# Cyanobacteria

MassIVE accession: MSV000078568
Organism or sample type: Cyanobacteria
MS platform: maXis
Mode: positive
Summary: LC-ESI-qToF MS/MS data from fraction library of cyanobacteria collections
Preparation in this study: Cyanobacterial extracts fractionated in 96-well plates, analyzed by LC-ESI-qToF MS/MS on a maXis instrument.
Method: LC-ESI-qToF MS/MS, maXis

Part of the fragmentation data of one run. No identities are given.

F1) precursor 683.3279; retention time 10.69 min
very strong (>50%): 681.3261
strong (20-50%): 258.1411 / 265.9615 / 266.9749 / 355.0598 / 379.9150 / 442.3032 / 470.3815 / 549.2747 / 593.2779 / 594.2722 / 595.2774 / 616.5774 / 681.4145
medium (5-20%): 133.1053 / 138.0235 / 201.0668 / 215.1060 / 228.8538 / 258.2339 / 262.1076 / 269.2163 / 275.0127 / 373.2352 / 463.2452 / 594.3845 / 602.2886 / 615.2589

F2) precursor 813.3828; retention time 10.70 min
very strong (>50%): 497.3609 / 498.3686 / 681.4955 / 809.6253 / 810.6304
strong (20-50%): 226.9754 / 313.3090 / 339.2299 / 362.9644 / 399.2516 / 442.3538 / 682.4953 / 683.4998 / 811.6367
medium (5-20%): 130.0023 / 163.1257 / 229.1830 / 257.1059 / 294.9637 / 301.1195 / 314.3117 / 402.9939 / 441.3430 / 469.9703 / 470.9908 / 530.4557 / 605.9638 / 764.3558

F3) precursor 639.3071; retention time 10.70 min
very strong (>50%): 158.9768 / 189.0126 / 225.1911 / 226.9755 / 233.0072 / 250.2824 / 255.0680 / 262.2781 / 263.2813 / 267.0757 / 300.9952 / 301.2231 / 329.1888 / 333.2266 / 338.3789 / 352.9281 / 372.2044 / 425.3948 / 436.9804 / 441.3549 / 443.9127 / 476.4035 / 563.4370 / 569.3749 / 618.6448 / 635.5358 / 637.4752 / 637.5557

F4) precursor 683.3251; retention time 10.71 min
very strong (>50%): 252.1779 / 421.4231 / 441.3589 / 579.3470 / 596.3676 / 680.5544 / 680.5991 / 681.4003 / 681.5275
strong (20-50%): 227.1452 / 243.9669 / 262.1718 / 263.0779 / 263.1877 / 275.1287 / 282.3007 / 357.2450 / 423.3165 / 447.9465 / 463.3046 / 545.1528 / 574.2289 / 594.3489 / 613.4392 / 615.4104 / 617.6881 / 619.4672 / 645.9459

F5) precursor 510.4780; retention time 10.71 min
very strong (>50%): 441.3448
strong (20-50%): 442.3473
medium (5-20%): 135.0947 / 159.0144 / 184.9070 / 199.1298 / 254.3147 / 259.3122 / 265.9939 / 282.3375 / 287.1761 / 291.1655 / 305.0132 / 306.9328 / 315.1959 / 318.8307 / 358.1999 / 359.8060 / 428.2766 / 461.8324 / 473.1751 / 483.3780 / 507.2668 / 507.3824 / 507.8491 / 508.2639 / 508.3882 / 508.6123

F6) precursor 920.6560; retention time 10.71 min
very strong (>50%): 441.3446
strong (20-50%): 442.3477 / 501.4470
medium (5-20%): 158.9786 / 189.1413 / 209.9832 / 226.9763 / 239.9925 / 299.1064 / 306.9275 / 349.3077 / 401.0923 / 434.9156 / 443.3632 / 455.1458 / 466.9524 / 501.4055 / 502.4557 / 503.4482 / 566.9498 / 571.2430 / 719.5848 / 728.9025 / 751.4233 / 763.9598 / 791.4612 / 917.5667 / 918.5753

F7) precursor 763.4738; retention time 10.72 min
very strong (>50%): 704.6713 / 705.6781
strong (20-50%): 402.3859
medium (5-20%): 139.1124 / 158.9940 / 191.1814 / 216.9723 / 226.9989 / 273.2933 / 343.2944 / 344.2500 / 345.9653 / 373.1800 / 399.1001 / 403.3932 / 420.9868 / 431.0330 / 441.3890 / 447.4055 / 586.3616 / 637.4843 / 680.5139 / 706.6884 / 759.5606 / 760.6062 / 760.7833 / 760.9120 / 761.7021

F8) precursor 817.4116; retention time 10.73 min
very strong (>50%): 815.6946
strong (20-50%): 227.0004 / 497.4090 / 561.4205 / 813.6879 / 814.6950
medium (5-20%): 171.0449 / 222.1352 / 227.9996 / 239.2915 / 243.1237 / 243.9933 / 257.0125 / 266.0209 / 325.3005 / 399.2931 / 403.3292 / 407.0544 / 441.3910 / 451.3243 / 478.4509 / 498.4196 / 519.4156 / 583.0270 / 638.6423 / 810.6394 / 811.9884 / 815.8221

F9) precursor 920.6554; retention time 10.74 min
very strong (>50%): 441.3936
strong (20-50%): 442.3983 / 501.4980 / 502.6030
medium (5-20%): 161.1668 / 227.0009 / 239.0976 / 259.1364 / 287.0419 / 295.0014 / 327.2632 / 363.0056 / 363.2730 / 431.0122 / 440.0531 / 443.3946 / 456.9305 / 457.1857 / 500.0259 / 502.4854 / 502.5137 / 508.2560 / 652.0107 / 784.0005 / 855.9993 / 899.6491 / 917.6696 / 918.6790

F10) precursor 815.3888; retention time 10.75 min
very strong (>50%): 226.9999 / 497.4118 / 813.6847 / 813.7389
strong (20-50%): 171.0450 / 240.1264 / 313.3428 / 335.2783 / 344.3091 / 371.9760 / 380.0073 / 394.3320 / 396.9365 / 397.1942 / 397.3093 / 400.3245 / 402.0434 / 457.3687 / 461.3462 / 482.3852 / 509.4321 / 535.4426 / 666.5598 / 679.0301 / 747.9729 / 773.9921 / 798.7344 / 806.7404

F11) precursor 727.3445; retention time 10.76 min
very strong (>50%): 243.9964 / 311.9982 / 524.9335 / 707.4738
strong (20-50%): 104.0732 / 143.0644 / 160.0007 / 175.9965 / 208.1501 / 213.0681 / 254.9272 / 269.2130 / 270.0135 / 271.1920 / 307.2905 / 309.2171 / 311.3589 / 315.2263 / 320.9373 / 336.1533 / 420.3216 / 441.3900 / 472.3765 / 547.1279 / 550.4750 / 604.1600 / 655.0654 / 693.0873

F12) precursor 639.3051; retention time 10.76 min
very strong (>50%): 154.1190 / 165.0450 / 179.1814 / 214.2053 / 229.2350 / 243.2338 / 311.3603 / 363.0024 / 431.0247 / 570.4473 / 573.3091 / 607.5298
strong (20-50%): 139.1805 / 170.0885 / 219.1380 / 221.1960 / 283.3272 / 295.0195 / 296.9470 / 299.0390 / 305.2450 / 371.2318 / 458.4120 / 471.4125 / 480.3419 / 553.4156 / 569.4398 / 604.5905
